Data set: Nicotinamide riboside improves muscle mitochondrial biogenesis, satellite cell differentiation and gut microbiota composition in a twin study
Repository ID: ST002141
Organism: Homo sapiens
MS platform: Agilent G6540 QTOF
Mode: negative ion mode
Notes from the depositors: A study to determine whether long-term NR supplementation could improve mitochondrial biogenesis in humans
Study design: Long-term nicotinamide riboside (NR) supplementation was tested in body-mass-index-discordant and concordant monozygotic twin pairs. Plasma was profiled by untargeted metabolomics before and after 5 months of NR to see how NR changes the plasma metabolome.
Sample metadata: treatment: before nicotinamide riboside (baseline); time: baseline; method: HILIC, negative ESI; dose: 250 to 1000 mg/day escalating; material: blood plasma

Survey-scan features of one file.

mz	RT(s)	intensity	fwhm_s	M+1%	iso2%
548.999	673	1.3e3	29	-	-
354.997	673	1.5e3	7	-	-
711.004	673	1.3e3	26	-	-
332.999	674	1.6e3	4	-	-
376.990	674	1.6e3	27	-	-
467.001	674	1.4e3	6	-	-
374.995	674	1.4e3	7	-	-
438.995	675	1.3e3	16	-	-
372.996	675	1.5e3	28	-	-
458.991	676	1.5e3	3	-	-
498.998	676	1.4e3	40	-	-
423.000	676	1.4e3	20	-	-
356.995	677	1.9e3	56	-	-
340.997	677	1.5e3	11	-	-
394.992	677	1.4e3	18	-	-
400.995	677	1.3e3	21	-	-
380.997	677	1.3e3	14	-	-
673.001	678	1.4e3	34	-	-
512.998	678	1.3e3	55	-	-
520.996	678	1.3e3	45	-	-
466.996	679	1.5e3	30	-	-
504.996	679	1.4e3	10	-	-
392.992	680	1.5e3	33	-	-
324.993	680	1.4e3	39	-	-
555.001	680	1.3e3	15	-	-
396.994	680	1.3e3	29	-	-
606.999	681	1.4e3	54	-	-
259.000	681	1.4e3	20	-	-
306.999	681	1.5e3	3	-	-
418.993	681	1.5e3	39	-	-
390.997	683	1.7e3	53	-	-
350.993	683	1.6e3	42	-	-
488.995	683	1.5e3	45	-	-
532.998	684	1.3e3	40	-	-
549.002	684	1.3e3	13	42	-
432.993	684	1.8e3	8	-	-
568.996	684	1.5e3	51	-	-
500.995	684	1.5e3	40	-	-
545.001	684	1.3e3	20	-	-
404.996	684	1.3e3	26	-	-
336.994	685	1.3e3	10	-	-
318.988	686	1.7e3	30	-	-
505.001	686	1.4e3	17	-	-
396.991	686	1.3e3	7	-	-
492.997	688	1.3e3	28	-	-
344.985	689	1.7e3	26	-	-
617.001	689	1.4e3	26	-	-
416.995	689	1.3e3	16	-	-
268.987	689	2.0e3	59	-	-
396.998	689	1.7e3	5	-	-
595.000	689	1.3e3	10	-	-
300.993	690	1.5e3	68	-	-
346.995	690	1.3e3	35	-	-
376.990	691	1.7e3	42	-	-
639.001	691	1.3e3	44	-	-
611.001	691	1.4e3	43	-	-
430.995	691	1.4e3	39	-	-
336.993	692	1.4e3	7	-	-
572.997	692	1.3e3	55	-	-
344.993	692	1.3e3	4	-	-
452.997	693	1.5e3	68	-	-
587.000	693	1.3e3	65	-	-
370.995	694	1.4e3	9	-	-
456.993	694	1.4e3	17	-	-
530.998	694	1.4e3	26	-	-
340.999	695	1.5e3	27	-	-
334.987	695	1.4e3	5	-	-
458.993	696	1.5e3	31	-	-
552.998	696	1.4e3	24	-	-
332.997	697	1.5e3	24	-	-
532.999	697	1.4e3	9	-	-
468.995	697	1.4e3	25	-	-
356.998	697	1.6e3	6	-	-
368.990	697	1.4e3	26	-	-
472.998	698	1.6e3	57	-	-
314.989	699	1.7e3	4	-	-
396.993	699	1.6e3	23	-	-
514.998	699	1.6e3	50	-	-
450.994	699	1.4e3	57	-	-
292.987	699	1.4e3	14	-	-
566.999	699	1.4e3	59	-	-
602.998	699	1.3e3	57	-	-
294.988	700	1.6e3	31	-	-
434.996	700	1.5e3	49	-	-
554.996	700	1.5e3	22	-	-
370.998	700	1.4e3	11	-	-
508.994	700	1.3e3	35	-	-
318.989	700	1.3e3	11	-	-
550.998	700	1.5e3	38	-	-
226.994	701	1.5e3	32	-	-
532.996	701	1.5e3	19	-	-
522.997	702	1.9e3	43	-	-
484.997	702	1.4e3	9	-	-
482.995	702	1.4e3	29	-	-
637.001	702	1.4e3	59	-	-
478.996	702	1.3e3	53	-	-
537.000	702	1.3e3	23	-	-
404.996	702	1.3e3	37	-	-
422.997	703	1.3e3	34	-	-
382.998	704	1.3e3	20	-	-
402.996	705	1.5e3	26	-	-
420.995	705	1.6e3	17	-	-
544.998	705	1.6e3	42	-	-
400.994	705	1.4e3	28	-	-
454.999	706	1.4e3	37	-	-
578.991	706	1.3e3	4	-	-
256.985	707	1.5e3	8	-	-
506.995	707	1.3e3	31	-	-
391.001	707	1.3e3	6	-	-
294.985	708	1.3e3	4	-	-
324.993	710	1.5e3	38	-	-
444.994	710	1.5e3	12	-	-
485.001	710	1.4e3	7	-	-
268.987	710	2.0e3	17	-	-
392.988	710	1.5e3	9	-	-
438.996	710	1.4e3	32	-	-
338.994	710	1.4e3	18	-	-
400.998	710	1.3e3	4	-	-
318.987	711	1.6e3	42	-	-
442.997	711	1.3e3	15	-	-
428.996	711	1.3e3	13	-	-
356.998	712	2.1e3	4	-	-
483.001	713	1.3e3	8	-	-
598.997	713	1.5e3	54	-	-
473.000	714	1.5e3	13	-	-
448.996	714	1.4e3	36	-	-
446.995	714	1.4e3	71	-	-
394.990	715	1.5e3	23	-	-
667.001	715	1.3e3	43	-	-
258.998	716	1.4e3	23	-	-
512.998	716	1.5e3	9	-	-
348.992	716	1.3e3	7	-	-
344.987	717	1.5e3	29	-	-
436.997	717	1.4e3	76	-	-
306.997	718	1.7e3	7	-	-
336.991	718	1.5e3	17	-	-
468.995	718	1.4e3	20	-	-
675.004	719	1.3e3	29	-	-
316.991	720	1.4e3	14	-	-
326.991	721	2.2e3	87	-	-
619.001	721	1.5e3	68	-	-
547.004	721	1.4e3	9	-	-
533.003	721	1.3e3	5	-	-
448.996	722	1.3e3	15	-	-
226.996	723	1.6e3	4	-	-
300.995	724	1.4e3	3	-	-
376.993	724	1.4e3	13	-	-
356.996	724	1.7e3	17	-	-
394.994	724	1.3e3	4	-	-
334.993	725	1.7e3	17	-	-
412.996	725	1.3e3	37	-	-
498.999	725	1.5e3	58	-	-
340.999	725	1.5e3	21	-	-
476.999	725	1.3e3	7	-	-
705.007	725	1.3e3	15	-	-
294.984	727	1.4e3	7	-	-
576.999	727	1.3e3	18	-	-
226.993	728	1.3e3	7	-	-
454.996	728	1.4e3	12	-	-
631.000	728	1.3e3	55	-	-
464.998	729	1.5e3	70	-	-
450.995	729	1.5e3	26	-	-
587.002	729	1.3e3	32	-	-
599.002	731	1.4e3	22	-	-
512.999	732	1.5e3	28	-	-
616.997	732	1.4e3	29	-	-
452.996	732	1.4e3	17	-	-
362.990	732	1.3e3	11	-	-
378.995	734	1.5e3	26	-	-
410.995	735	1.6e3	20	-	-
424.991	737	1.4e3	13	-	-
530.998	738	1.3e3	40	-	-
336.995	738	1.6e3	7	-	-
356.993	739	1.6e3	14	-	-
486.997	739	1.5e3	39	-	-
482.998	740	1.5e3	7	-	-
577.002	740	1.3e3	4	-	-
464.994	742	1.4e3	4	-	-
404.999	744	1.5e3	12	-	-
